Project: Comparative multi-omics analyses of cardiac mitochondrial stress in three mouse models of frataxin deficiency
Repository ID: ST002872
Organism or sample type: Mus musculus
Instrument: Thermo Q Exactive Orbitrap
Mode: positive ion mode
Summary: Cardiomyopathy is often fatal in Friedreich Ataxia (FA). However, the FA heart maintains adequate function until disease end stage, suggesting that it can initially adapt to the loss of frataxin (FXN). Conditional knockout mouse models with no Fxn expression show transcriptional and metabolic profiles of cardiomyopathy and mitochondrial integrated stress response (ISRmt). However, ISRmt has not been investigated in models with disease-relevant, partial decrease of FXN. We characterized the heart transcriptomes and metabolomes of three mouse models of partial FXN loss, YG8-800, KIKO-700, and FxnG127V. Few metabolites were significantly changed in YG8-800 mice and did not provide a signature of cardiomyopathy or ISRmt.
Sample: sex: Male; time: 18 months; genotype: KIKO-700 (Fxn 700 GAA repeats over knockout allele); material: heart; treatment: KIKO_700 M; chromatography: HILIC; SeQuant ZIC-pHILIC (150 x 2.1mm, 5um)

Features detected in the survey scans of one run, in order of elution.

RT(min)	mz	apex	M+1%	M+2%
10.21	405.129	8.7e4	-	-
10.21	124.025	8.5e4	-	-
10.21	86.071	7.3e4	-	-
10.21	304.176	7.1e4	-	-
10.21	185.165	6.9e4	-	-
10.21	114.055	6.7e4	-	-
10.21	183.062	6.4e4	-	-
10.21	348.071	3.2e4	-	-
10.23	200.041	2.0e5	-	-
10.23	139.018	1.6e5	-	-
10.23	227.125	1.0e5	-	-
10.23	279.039	8.8e4	-	-
10.23	114.059	8.7e4	-	-
10.23	82.048	8.4e4	-	-
10.23	154.005	7.9e4	-	-
10.23	344.168	7.4e4	-	-
10.23	149.023	7.1e4	-	-
10.23	422.091	7.0e4	-	-
10.25	291.022	3.7e5	-	-
10.25	144.102	3.2e5	-	-
10.25	140.011	2.7e5	-	-
10.25	255.101	2.5e5	-	-
10.25	146.165	2.2e5	-	-
10.25	234.077	1.8e5	-	-
10.25	180.087	1.4e5	-	-
10.25	90.058	1.3e5	-	-
10.25	203.223	1.2e5	-	-
10.25	320.066	1.2e5	-	-
10.25	336.106	1.2e5	-	-
10.25	166.052	1.1e5	-	-
10.25	98.984	1.1e5	-	-
10.25	213.072	1.0e5	-	-
10.25	129.102	1.0e5	-	-
10.25	230.140	8.4e4	-	-
10.25	228.054	8.2e4	-	-
10.25	229.050	8.1e4	-	-
10.25	72.081	7.6e4	-	-
10.25	158.165	7.0e4	-	-
10.25	457.169	6.0e4	-	-
10.25	136.076	6.0e4	-	-
10.25	164.067	5.7e4	-	-
10.25	158.118	5.3e4	-	-
10.25	239.139	5.2e4	-	-
10.27	169.986	3.1e5	-	-
10.27	105.042	2.9e5	-	-
10.27	356.078	2.6e5	-	-
10.27	275.085	2.2e5	-	-
10.27	337.100	1.9e5	-	-
10.27	173.021	1.9e5	-	-
10.27	215.223	1.6e5	-	-
10.27	185.056	9.9e4	-	-
10.27	153.033	8.4e4	-	-
10.27	230.027	7.9e4	-	-
10.27	117.066	5.6e4	-	-
10.27	373.322	3.8e4	-	-
10.29	147.077	3.7e5	-	-
10.29	157.074	2.7e5	-	-
10.29	189.124	1.3e5	-	-
10.29	119.090	1.2e5	-	-
10.29	149.071	9.8e4	-	-
10.29	127.087	8.2e4	-	-
10.29	112.087	7.9e4	-	-
10.29	163.116	6.5e4	-	-
10.29	103.087	6.3e4	-	-
10.29	237.038	6.2e4	-	-
10.29	309.166	6.0e4	-	-
10.29	365.204	5.7e4	-	-
10.29	203.114	5.6e4	-	-
10.29	164.092	5.6e4	-	-
10.29	85.028	5.4e4	-	-
10.29	186.186	5.3e4	-	-
10.29	227.061	5.3e4	-	-
10.29	118.065	4.5e4	-	-
10.29	758.221	4.3e4	-	-
10.31	485.072	3.9e5	-	-
10.31	523.049	3.9e5	15	-
10.31	114.063	3.0e5	-	-
10.31	246.182	2.4e5	-	-
10.31	128.071	1.5e5	-	-
10.31	170.093	1.1e5	-	-
10.31	273.019	1.0e5	-	-
10.31	252.144	8.8e4	-	-
10.31	194.103	6.7e4	-	-
10.31	218.103	6.1e4	-	-
10.31	84.081	6.0e4	-	-
10.31	213.160	5.8e4	-	-
10.31	109.076	5.2e4	-	-
10.31	185.022	4.8e4	-	-
10.31	119.061	4.7e4	-	-
10.31	225.196	4.7e4	-	-
10.31	308.091	4.1e4	-	-
10.31	159.100	4.0e4	-	-
10.31	191.103	3.8e4	-	-
10.31	164.144	3.6e4	-	-
10.31	222.005	3.2e4	-	-
10.33	773.078	4.1e5	-	-
10.33	146.081	3.8e5	-	-
10.33	282.119	3.6e5	-	-
10.33	610.087	2.9e5	-	-
10.33	465.100	2.7e5	-	-
10.33	264.108	2.0e5	-	-
10.33	735.101	1.6e5	-	-
10.33	92.017	1.3e5	-	-
10.33	229.228	1.2e5	-	-
10.33	395.025	1.2e5	-	-
10.33	590.115	1.1e5	-	-
10.33	169.080	8.1e4	-	-
10.33	192.087	7.2e4	-	-
10.33	487.068	7.0e4	-	-
10.33	102.091	6.7e4	-	-
10.33	131.163	6.4e4	-	-
10.33	165.114	6.4e4	-	-
10.33	153.077	6.4e4	-	-
10.33	160.108	5.9e4	-	-
10.33	127.050	5.9e4	-	-
10.33	195.123	5.6e4	-	-
10.33	160.097	5.1e4	-	-
10.33	157.134	5.1e4	-	-
10.33	185.092	5.0e4	-	-
10.33	172.170	4.8e4	-	-
10.33	161.071	4.8e4	-	-
10.33	246.098	4.8e4	-	-
10.33	759.223	4.6e4	-	-
10.35	176.092	1.7e5	-	-
10.35	648.064	1.1e5	-	-
10.35	249.111	1.0e5	-	-
10.35	259.093	9.2e4	-	-
10.35	387.037	8.6e4	-	-
10.35	179.064	8.5e4	-	-
10.35	139.087	7.4e4	-	-
10.35	182.093	6.9e4	-	-
10.35	99.055	6.3e4	-	-
10.35	184.097	5.6e4	-	-
10.35	241.228	5.3e4	-	-
10.37	372.319	3.6e5	-	-
10.37	230.187	1.2e5	-	-
10.37	128.107	1.0e5	-	-
10.37	392.288	9.7e4	-	-
10.37	198.124	9.0e4	-	-
10.37	164.071	8.3e4	-	-
10.37	114.055	8.3e4	-	-
10.37	358.197	7.0e4	-	-
10.39	318.130	2.7e5	-	-
10.39	219.098	2.4e5	-	-
10.39	322.107	2.4e5	-	-
10.39	189.031	1.6e5	-	-
10.39	287.049	1.4e5	-	-
10.39	822.116	1.3e5	-	-
10.39	885.623	1.1e5	-	-
10.39	190.108	9.7e4	-	-
10.39	166.098	8.3e4	-	-
10.39	294.130	7.8e4	-	-
10.41	126.011	3.5e5	-	-
10.41	230.045	3.0e5	-	-
10.41	130.042	2.9e5	-	-
10.41	252.108	2.8e5	-	-
10.41	202.123	2.7e5	-	-
10.41	697.103	2.5e5	65	-
10.41	111.055	2.1e5	-	-
10.41	349.118	1.5e5	-	-
10.41	126.066	1.4e5	-	-
10.41	345.079	1.4e5	-	-
10.41	955.644	1.3e5	-	-
10.43	195.080	3.6e5	-	-
10.45	80.964	3.8e5	-	-
10.45	330.010	2.7e5	-	-
10.45	505.059	1.9e5	-	-
10.45	645.104	1.7e5	-	-
10.45	447.347	1.7e5	-	-
10.45	398.021	9.5e4	-	-
10.45	688.589	9.1e4	-	-
10.45	697.602	8.0e4	-	-
10.47	167.043	3.6e5	-	-
10.47	380.113	1.9e5	-	-
10.47	314.033	1.6e5	-	-
10.47	255.028	1.6e5	-	-
10.47	95.024	8.5e4	-	-
10.47	270.010	7.5e4	-	-
10.47	115.073	5.5e4	-	-
10.49	130.022	2.5e5	-	-
10.49	413.998	2.3e5	-	-
10.49	144.048	1.8e5	-	-
10.49	112.039	1.6e5	-	-
10.49	120.056	7.5e4	-	-
10.49	119.060	6.3e4	-	-
10.49	106.086	4.2e4	-	-
10.49	71.902	4.1e4	-	-
10.51	167.041	3.8e5	-	-
10.51	630.074	1.8e5	-	-
10.51	74.024	5.2e4	-	-
10.53	149.038	3.7e5	-	-
10.53	239.081	1.7e5	-	-
10.53	830.631	1.5e5	-	-
10.53	292.139	7.6e4	-	-
10.53	110.007	6.9e4	-	-
10.53	380.043	5.9e4	-	-
10.55	877.112	3.6e5	-	-
10.55	168.048	3.2e5	-	-
10.55	543.176	2.9e5	-	-
10.55	260.136	2.6e5	-	-
10.55	176.103	1.6e5	-	-
10.55	75.031	5.7e4	-	-
10.57	129.066	4.1e5	-	-
10.57	391.285	4.0e5	-	-
10.57	216.063	3.7e5	-	-
10.57	114.070	2.9e5	-	-
10.57	172.153	2.0e5	-	-
10.57	793.205	1.5e5	-	-
10.57	85.052	7.3e4	-	-
10.57	754.095	5.6e4	-	-
10.57	258.064	5.6e4	-	-
10.59	525.120	2.2e5	-	-
10.59	310.038	1.4e5	-	-
10.59	128.107	1.3e5	-	-
10.59	190.119	1.3e5	-	-
10.59	240.054	8.0e4	-	-
10.61	126.037	3.2e5	-	-
10.61	86.060	2.6e5	-	-
10.61	147.094	2.4e5	-	-
10.61	147.124	2.2e5	-	-
10.61	110.060	1.4e5	-	-
10.61	114.072	1.3e5	-	-
10.61	960.175	1.3e5	118	-
10.61	810.134	1.3e5	-	-
10.61	758.223	4.6e4	-	-
10.63	213.142	2.0e5	-	-
10.63	153.066	1.7e5	-	-
10.63	87.044	1.5e5	-	-
10.63	130.058	1.3e5	-	-
10.63	120.081	1.1e5	-	-
10.63	130.065	9.4e4	-	-
10.63	593.416	9.3e4	-	-
10.65	139.051	1.6e5	-	-
10.65	171.095	1.5e5	-	-
10.65	139.018	1.3e5	-	-
10.65	274.092	1.2e5	-	-
10.65	310.114	1.2e5	-	-
10.65	228.232	1.1e5	-	-
10.65	358.197	1.1e5	-	-
10.65	151.087	9.5e4	-	-
10.65	536.166	6.1e4	-	-
10.65	385.094	4.8e4	-	-
10.67	174.128	1.4e5	-	-
10.67	389.346	1.4e5	-	-
10.67	130.061	1.3e5	-	-
10.67	392.288	1.2e5	-	-
10.67	668.190	1.1e5	-	-
10.67	195.032	9.7e4	-	-
10.67	169.080	8.1e4	-	-
10.69	185.165	1.1e5	-	-
10.69	574.096	9.6e4	-	-
10.69	245.107	6.3e4	-	-
10.71	169.059	3.9e5	-	-
10.71	138.067	1.7e5	-	-
10.71	140.002	1.4e5	-	-
10.71	180.045	1.1e5	-	-
10.71	544.103	1.1e5	-	-
10.71	172.116	6.3e4	-	-
10.71	775.075	5.4e4	-	-
10.73	154.134	2.4e5	-	-
10.73	182.032	1.2e5	-	-
10.73	508.106	1.1e5	-	-
10.73	199.181	1.0e5	-	-
10.73	229.228	9.9e4	-	-
10.73	201.054	9.4e4	-	-
10.73	171.138	8.6e4	-	-
10.73	215.223	8.6e4	-	-
10.73	435.054	8.5e4	-	-
10.73	279.094	8.2e4	-	-
10.73	213.160	8.1e4	-	-
10.73	208.061	8.0e4	-	-
10.73	208.075	6.8e4	-	-
10.73	362.166	6.7e4	-	-
10.73	72.081	6.6e4	-	-
10.73	223.059	6.5e4	-	-
10.73	225.196	5.6e4	-	-
10.73	183.087	5.5e4	-	-
10.73	152.082	5.2e4	-	-
10.73	147.043	4.7e4	-	-
10.73	525.044	4.3e4	-	-
10.75	914.147	3.6e5	42	-
10.75	258.076	1.2e5	-	-
10.75	225.072	7.4e4	-	-
10.75	161.071	6.9e4	-	-
10.75	166.098	6.7e4	-	-
10.75	633.120	6.3e4	-	-
10.75	318.130	6.3e4	-	-
10.75	164.144	5.4e4	-	-
10.75	126.103	5.2e4	-	-
10.77	73.788	2.4e5	-	-
10.77	382.173	1.5e5	-	-
10.77	936.127	1.5e5	-	-
10.77	387.199	1.3e5	-	-
10.77	225.087	1.0e5	-	-
10.77	203.114	9.3e4	-	-
10.77	200.023	8.2e4	-	-
10.77	225.054	7.6e4	-	-
10.77	333.177	7.6e4	-	-
10.77	190.050	6.8e4	-	-
10.77	106.086	6.7e4	-	-
10.77	259.191	5.8e4	-	-
10.77	169.986	5.6e4	-	-
10.77	142.050	5.3e4	-	-
10.77	186.185	5.1e4	-	-
10.77	94.053	4.1e4	-	-
10.77	207.078	3.3e4	-	-
10.79	170.058	2.4e5	-	-
10.79	219.098	1.9e5	-	-
10.79	114.063	1.5e5	-	-
10.79	247.129	1.4e5	-	-
10.79	322.107	9.2e4	-	-
10.79	304.151	7.3e4	-	-
10.79	160.133	7.2e4	-	-
10.79	271.096	7.1e4	-	-
10.79	333.086	6.8e4	-	-
10.79	343.165	5.6e4	-	-
10.79	345.140	3.1e4	-	-
10.81	304.096	3.7e5	-	-
10.81	349.118	2.6e5	-	-
10.81	811.113	2.1e5	33	-
10.81	358.165	1.5e5	-	-
10.81	368.157	9.1e4	-	-
10.81	187.072	8.9e4	-	-
10.81	186.088	8.0e4	-	-
10.81	289.151	7.8e4	-	-
10.81	218.103	6.9e4	-	-
10.81	307.114	5.3e4	-	-
10.81	158.165	4.9e4	-	-
10.81	189.087	4.6e4	-	-
10.83	87.055	3.8e5	-	-
10.83	116.034	3.6e5	-	-
10.83	337.197	1.7e5	-	-
10.83	73.901	1.6e5	-	-
10.83	76.041	1.1e5	-	-
10.83	157.061	1.1e5	-	-
10.83	132.082	1.1e5	-	-
10.83	367.122	8.7e4	-	-
10.83	737.614	8.3e4	69	-
10.83	329.148	7.6e4	-	-
10.83	410.188	7.1e4	-	-
10.83	134.058	6.9e4	-	-
10.83	236.083	3.5e4	-	-
10.85	248.124	2.3e5	-	-
10.85	233.113	2.3e5	-	-
10.85	288.119	1.2e5	-	-
10.85	675.103	1.0e5	78	-
10.85	130.061	9.9e4	-	-
10.85	595.169	9.3e4	-	-
10.85	227.103	8.1e4	-	-
10.85	155.082	7.8e4	-	-
10.85	130.057	7.7e4	-	-
10.85	329.194	7.2e4	-	-
10.85	157.097	5.9e4	-	-
10.85	199.039	5.9e4	-	-
10.85	74.024	5.4e4	-	-
10.85	269.136	5.3e4	-	-
10.85	173.092	5.1e4	-	-
10.85	187.108	5.0e4	-	-
10.85	166.027	4.1e4	-	-
10.85	163.050	4.1e4	-	-
10.87	542.069	4.0e5	20	-
10.87	161.129	3.5e5	-	-
10.87	144.066	1.9e5	-	-
10.87	294.130	1.9e5	-	-
10.87	239.139	1.7e5	-	-
10.87	371.551	1.7e5	33	-
10.87	164.128	1.6e5	-	-
10.87	664.162	1.4e5	-	-
10.87	272.080	1.4e5	-	-
10.87	234.097	1.2e5	-	-
10.87	161.092	1.2e5	-	-
10.87	188.067	1.1e5	-	-
10.87	234.088	1.1e5	-	-
10.87	401.215	1.1e5	-	-
10.87	524.059	8.7e4	-	-
10.87	233.059	8.6e4	-	-
10.87	290.135	8.1e4	-	-
10.87	133.055	7.7e4	-	-
10.87	152.082	7.6e4	-	-
10.87	80.050	7.4e4	-	-
10.87	724.084	7.2e4	-	-
10.87	185.092	7.0e4	-	-
10.87	168.077	6.8e4	-	-
10.87	261.120	6.4e4	-	-
10.87	216.087	6.2e4	-	-
10.87	683.091	6.2e4	-	-
10.87	235.075	6.0e4	-	-
10.87	664.192	5.9e4	-	-
10.87	209.104	5.5e4	-	-
10.87	115.050	5.5e4	-	-
10.87	186.106	5.2e4	-	-
10.87	150.058	5.2e4	-	-
10.87	124.053	5.1e4	-	-
10.87	248.035	4.8e4	-	-
10.87	331.129	4.5e4	-	-
10.87	84.058	4.4e4	-	-
10.89	210.088	4.0e5	-	-
10.89	148.061	3.8e5	-	-
10.89	190.108	3.6e5	-	-
10.89	258.110	3.4e5	-	-
